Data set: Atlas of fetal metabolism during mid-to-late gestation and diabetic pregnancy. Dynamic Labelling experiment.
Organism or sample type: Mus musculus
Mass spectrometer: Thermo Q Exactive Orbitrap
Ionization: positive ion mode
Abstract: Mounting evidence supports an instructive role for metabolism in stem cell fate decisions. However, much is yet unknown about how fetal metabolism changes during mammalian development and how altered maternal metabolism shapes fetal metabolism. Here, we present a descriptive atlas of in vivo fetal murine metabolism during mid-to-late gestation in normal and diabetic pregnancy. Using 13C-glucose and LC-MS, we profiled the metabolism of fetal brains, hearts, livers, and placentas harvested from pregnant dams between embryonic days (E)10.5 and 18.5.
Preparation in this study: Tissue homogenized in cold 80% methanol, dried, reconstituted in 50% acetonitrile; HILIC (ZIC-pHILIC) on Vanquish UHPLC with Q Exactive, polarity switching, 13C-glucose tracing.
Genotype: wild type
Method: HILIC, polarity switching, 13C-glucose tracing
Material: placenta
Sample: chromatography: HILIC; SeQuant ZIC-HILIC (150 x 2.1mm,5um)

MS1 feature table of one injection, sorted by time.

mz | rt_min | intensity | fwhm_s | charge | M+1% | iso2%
214.179 | 23.03 | 3.0e4 | 13 | - | - | -
327.007 | 23.03 | 3.0e4 | 13 | - | - | -
329.004 | 23.03 | 3.0e4 | 13 | - | - | -
177.054 | 23.03 | 2.9e4 | 13 | - | - | -
415.209 | 23.03 | 2.9e4 | 10 | - | - | -
274.943 | 23.03 | 2.9e4 | 17 | - | - | -
249.184 | 23.03 | 2.7e4 | 10 | - | - | -
200.164 | 23.03 | 2.3e4 | 13 | - | - | -
196.966 | 23.03 | 2.3e4 | 13 | - | - | -
380.335 | 23.03 | 2.2e4 | 13 | - | - | -
406.221 | 23.03 | 2.2e4 | 13 | - | - | -
177.127 | 23.03 | 2.2e4 | 16 | - | - | -
428.203 | 23.03 | 2.2e4 | 13 | - | - | -
123.080 | 23.03 | 2.1e4 | 20 | - | - | -
227.200 | 23.03 | 2.1e4 | 13 | - | - | -
123.117 | 23.03 | 2.1e4 | 20 | - | - | -
370.232 | 23.03 | 2.1e4 | 13 | - | - | -
89.060 | 23.03 | 1.9e4 | 30 | - | - | -
107.086 | 23.03 | 1.9e4 | 17 | - | - | -
197.016 | 23.03 | 1.9e4 | 13 | - | - | -
256.058 | 23.03 | 1.9e4 | 27 | - | - | -
139.111 | 23.03 | 1.7e4 | 20 | - | - | -
166.086 | 23.03 | 1.7e4 | 17 | - | - | -
213.184 | 23.03 | 1.6e4 | 13 | - | - | -
255.231 | 23.03 | 1.6e4 | 23 | - | - | -
135.116 | 23.03 | 1.6e4 | 17 | - | - | -
250.999 | 23.03 | 1.6e4 | 10 | - | - | -
219.982 | 23.03 | 1.5e4 | 17 | - | - | -
121.101 | 23.03 | 1.5e4 | 17 | - | - | -
258.205 | 23.03 | 1.5e4 | 10 | - | - | -
243.148 | 23.03 | 1.5e4 | 13 | - | - | -
141.091 | 23.03 | 1.5e4 | 223 | - | - | -
111.081 | 23.03 | 1.4e4 | 30 | - | - | -
195.137 | 23.03 | 1.4e4 | 13 | - | - | -
121.966 | 23.03 | 1.3e4 | 23 | - | - | -
127.112 | 23.03 | 1.3e4 | 43 | - | - | -
183.101 | 23.03 | 1.3e4 | 17 | - | - | -
137.132 | 23.03 | 1.3e4 | 20 | - | - | -
225.184 | 23.03 | 1.2e4 | 20 | - | - | -
261.159 | 23.03 | 1.2e4 | 17 | - | - | -
105.034 | 23.03 | 1.2e4 | 13 | - | - | -
179.990 | 23.03 | 1.1e4 | 20 | - | - | -
151.111 | 23.03 | 1.1e4 | 53 | - | - | -
81.070 | 23.03 | 1.1e4 | 30 | - | - | -
185.153 | 23.03 | 1.0e4 | 20 | - | - | -
222.112 | 23.03 | 1.0e4 | 555 | - | - | -
223.168 | 23.03 | 1.0e4 | 17 | - | - | -
153.127 | 23.03 | 9.3e3 | 27 | - | - | -
158.117 | 23.03 | 9.0e3 | 23 | - | - | -
235.169 | 23.03 | 8.6e3 | 79 | - | - | -
97.065 | 23.03 | 8.5e3 | 54 | - | - | -
215.163 | 23.03 | 8.1e3 | 464 | - | - | -
142.948 | 23.03 | 7.9e3 | 20 | - | - | -
169.085 | 23.03 | 7.9e3 | 308 | - | - | -
105.070 | 23.03 | 7.8e3 | 17 | - | - | -
93.070 | 23.03 | 7.8e3 | 30 | - | - | -
121.065 | 23.03 | 7.6e3 | 13 | - | - | -
156.101 | 23.03 | 7.6e3 | 295 | - | - | -
244.132 | 23.03 | 7.5e3 | 20 | - | - | -
214.028 | 23.03 | 5.9e3 | 40 | - | - | -
150.112 | 23.03 | 5.7e3 | 812 | - | - | -
99.081 | 23.03 | 5.6e3 | 72 | - | - | -
125.060 | 23.03 | 5.5e3 | 244 | - | - | -
158.153 | 23.09 | 8.4e4 | 13 | - | - | -
143.039 | 23.09 | 8.0e4 | 37 | - | - | -
238.179 | 23.09 | 7.1e4 | 13 | - | - | -
173.117 | 23.09 | 6.6e4 | 17 | - | - | -
117.070 | 23.09 | 5.5e4 | 17 | - | - | -
211.169 | 23.09 | 4.6e4 | 13 | - | - | -
170.117 | 23.09 | 4.6e4 | 13 | - | - | -
335.124 | 23.09 | 4.1e4 | 10 | - | - | -
280.262 | 23.09 | 4.0e4 | 10 | - | - | -
193.158 | 23.09 | 3.6e4 | 13 | - | - | -
146.980 | 23.09 | 3.5e4 | 20 | - | - | -
153.090 | 23.09 | 3.3e4 | 13 | - | - | -
135.080 | 23.09 | 3.2e4 | 13 | - | - | -
254.247 | 23.09 | 3.2e4 | 13 | - | - | -
272.257 | 23.09 | 3.2e4 | 13 | - | - | -
327.077 | 23.09 | 2.7e4 | 10 | - | - | -
142.122 | 23.09 | 2.7e4 | 13 | - | - | -
175.148 | 23.09 | 2.6e4 | 13 | - | - | -
186.185 | 23.09 | 2.6e4 | 10 | - | - | -
219.098 | 23.09 | 2.5e4 | 13 | - | - | -
119.085 | 23.09 | 2.4e4 | 20 | - | - | -
125.096 | 23.09 | 2.2e4 | 17 | - | - | -
137.096 | 23.09 | 2.2e4 | 17 | - | - | -
198.185 | 23.09 | 2.1e4 | 10 | - | - | -
144.138 | 23.09 | 2.1e4 | 17 | - | - | -
196.169 | 23.09 | 2.1e4 | 10 | - | - | -
336.324 | 23.09 | 2.0e4 | 10 | - | - | -
156.138 | 23.09 | 2.0e4 | 17 | - | - | -
197.153 | 23.09 | 1.8e4 | 17 | - | - | -
188.127 | 23.09 | 1.7e4 | 10 | - | - | -
168.138 | 23.09 | 1.6e4 | 13 | - | - | -
154.122 | 23.09 | 1.6e4 | 17 | - | - | -
197.128 | 23.09 | 1.6e4 | 10 | - | - | -
226.179 | 23.09 | 1.6e4 | 20 | - | - | -
162.953 | 23.09 | 1.4e4 | 37 | - | - | -
183.137 | 23.09 | 1.3e4 | 13 | - | - | -
209.153 | 23.09 | 1.3e4 | 13 | - | - | -
180.101 | 23.09 | 1.2e4 | 30 | - | - | -
133.101 | 23.09 | 1.1e4 | 16 | - | - | -
167.106 | 23.09 | 1.1e4 | 43 | - | - | -
169.122 | 23.09 | 9.8e3 | 30 | - | - | -
186.148 | 23.09 | 9.5e3 | 20 | - | - | -
191.179 | 23.09 | 9.4e3 | 13 | - | - | -
184.169 | 23.09 | 8.6e3 | 13 | - | - | -
179.142 | 23.09 | 8.4e3 | 13 | - | - | -
181.122 | 23.09 | 7.8e3 | 27 | - | - | -
163.038 | 23.09 | 6.0e3 | 33 | - | - | -
83.086 | 23.09 | 5.9e3 | 40 | - | - | -
124.112 | 23.09 | 5.1e3 | 272 | - | - | -
95.061 | 23.14 | 8.5e4 | 54 | - | - | -
282.278 | 23.14 | 7.5e4 | 13 | - | - | -
228.231 | 23.14 | 6.0e4 | 13 | - | - | -
180.963 | 23.14 | 5.7e4 | 63 | - | - | -
360.322 | 23.14 | 5.5e4 | 13 | - | - | -
200.200 | 23.14 | 5.4e4 | 13 | - | - | -
172.169 | 23.14 | 3.5e4 | 17 | - | - | -
125.071 | 23.14 | 3.3e4 | 17 | - | - | -
210.185 | 23.14 | 3.1e4 | 13 | - | - | -
247.179 | 23.14 | 2.9e4 | 13 | - | - | -
220.169 | 23.14 | 2.0e4 | 13 | - | - | -
112.108 | 23.14 | 1.7e4 | 20 | - | - | -
128.946 | 23.14 | 1.5e4 | 50 | - | - | -
151.086 | 23.14 | 1.3e4 | 20 | - | - | -
209.059 | 23.14 | 1.3e4 | 13 | - | - | -
206.943 | 23.14 | 1.2e4 | 44 | - | - | -
117.102 | 23.14 | 8.1e3 | 123 | - | - | -
138.091 | 23.14 | 7.6e3 | 23 | - | - | -
124.075 | 23.14 | 6.5e3 | 276 | - | - | -
122.096 | 23.20 | 3.8e4 | 17 | - | - | -
295.069 | 23.20 | 3.8e4 | 10 | - | - | -
169.133 | 23.20 | 1.7e4 | 23 | - | - | -
136.112 | 23.20 | 6.0e3 | 41 | - | - | -
378.878 | 23.26 | 4.3e3 | 27 | - | - | -
484.841 | 23.26 | 3.5e3 | 20 | - | - | -
680.477 | 23.31 | 6.3e4 | 24 | 1 | 45 | 11
274.273 | 23.31 | 4.3e4 | 17 | - | - | -
369.382 | 23.31 | 1.5e4 | 31 | 1 | 35 | -
158.096 | 23.31 | 1.3e4 | 17 | - | - | -
387.160 | 23.31 | 4.4e3 | 27 | - | - | -
446.424 | 23.31 | 4.4e3 | 17 | - | - | -
477.845 | 23.31 | 3.5e3 | 17 | - | - | -
73.065 | 23.31 | 3.5e3 | 38 | - | - | -
246.242 | 23.37 | 6.7e4 | 17 | 1 | 15 | -
685.433 | 23.37 | 2.3e4 | 24 | 1 | 51 | -
218.211 | 23.37 | 2.3e4 | 20 | - | - | -
341.351 | 23.37 | 1.5e4 | 24 | - | - | -
122.060 | 23.37 | 9.5e3 | 139 | - | - | -
144.080 | 23.37 | 9.1e3 | 13 | - | - | -
285.289 | 23.37 | 8.8e3 | 24 | - | - | -
97.076 | 23.37 | 4.1e3 | 44 | - | - | -
213.035 | 23.37 | 3.7e3 | 27 | - | - | -
228.122 | 23.37 | 3.5e3 | 138 | - | - | -
687.798 | 23.37 | 2.9e3 | 27 | - | - | -
168.068 | 23.43 | 5.1e4 | 124 | 1 | 6 | -
313.320 | 23.43 | 2.0e4 | 27 | 1 | 21 | -
145.075 | 23.43 | 1.6e4 | 20 | - | - | -
409.142 | 23.43 | 5.7e3 | 55 | - | - | -
138.066 | 23.43 | 5.4e3 | 55 | - | - | -
130.065 | 23.43 | 3.3e3 | 34 | - | - | -
242.157 | 23.43 | 3.3e3 | 121 | - | - | -
91.095 | 23.43 | 3.0e3 | 41 | - | - | -
647.456 | 23.49 | 8.9e3 | 31 | 1 | 48 | -
512.501 | 23.49 | 4.4e3 | 31 | - | - | -
182.084 | 23.49 | 4.0e3 | 124 | - | - | -
315.252 | 23.49 | 3.0e3 | 34 | - | - | -
88.022 | 23.49 | 2.9e3 | 31 | - | - | -
98.071 | 23.49 | 2.3e3 | 34 | - | - | -
130.122 | 23.54 | 2.9e4 | 114 | 1 | 12 | -
154.053 | 23.54 | 1.1e4 | 68 | - | - | -
133.101 | 23.54 | 3.6e3 | 62 | - | - | -
213.184 | 23.54 | 2.9e3 | 28 | - | - | -
174.148 | 23.54 | 2.9e3 | 69 | - | - | -
286.273 | 23.54 | 2.6e3 | 45 | - | - | -
232.040 | 23.60 | 2.0e4 | 86 | - | - | -
183.137 | 23.60 | 3.1e3 | 176 | - | - | -
182.048 | 23.60 | 2.7e3 | 31 | - | - | -
206.024 | 23.66 | 1.1e4 | 141 | - | - | -
128.968 | 23.66 | 4.9e3 | 48 | - | - | -
128.942 | 23.66 | 3.9e3 | 89 | - | - | -
530.405 | 23.71 | 2.9e3 | 17 | - | - | -
160.901 | 23.71 | 2.5e3 | 21 | - | - | -
87.044 | 23.71 | 2.5e3 | 31 | - | - | -
121.028 | 23.71 | 2.2e3 | 48 | - | - | -
372.025 | 23.77 | 8.7e3 | 59 | - | - | -
313.284 | 23.77 | 4.6e3 | 14 | - | - | -
160.966 | 23.77 | 4.4e3 | 72 | - | - | -
540.533 | 23.77 | 3.4e3 | 24 | - | - | -
141.138 | 23.77 | 3.3e3 | 86 | - | - | -
112.099 | 23.77 | 3.2e3 | 31 | - | - | -
137.025 | 23.77 | 3.1e3 | 48 | - | - | -
327.077 | 23.77 | 3.1e3 | 166 | - | - | -
128.082 | 23.77 | 2.7e3 | 55 | - | - | -
255.231 | 23.77 | 2.3e3 | 100 | - | - | -
244.190 | 23.88 | 3.1e3 | 44 | - | - | -
371.161 | 23.88 | 2.4e3 | 27 | - | - | -
369.022 | 23.94 | 5.9e4 | 59 | 1 | 19 | 75
112.108 | 23.94 | 2.1e4 | 45 | - | - | -
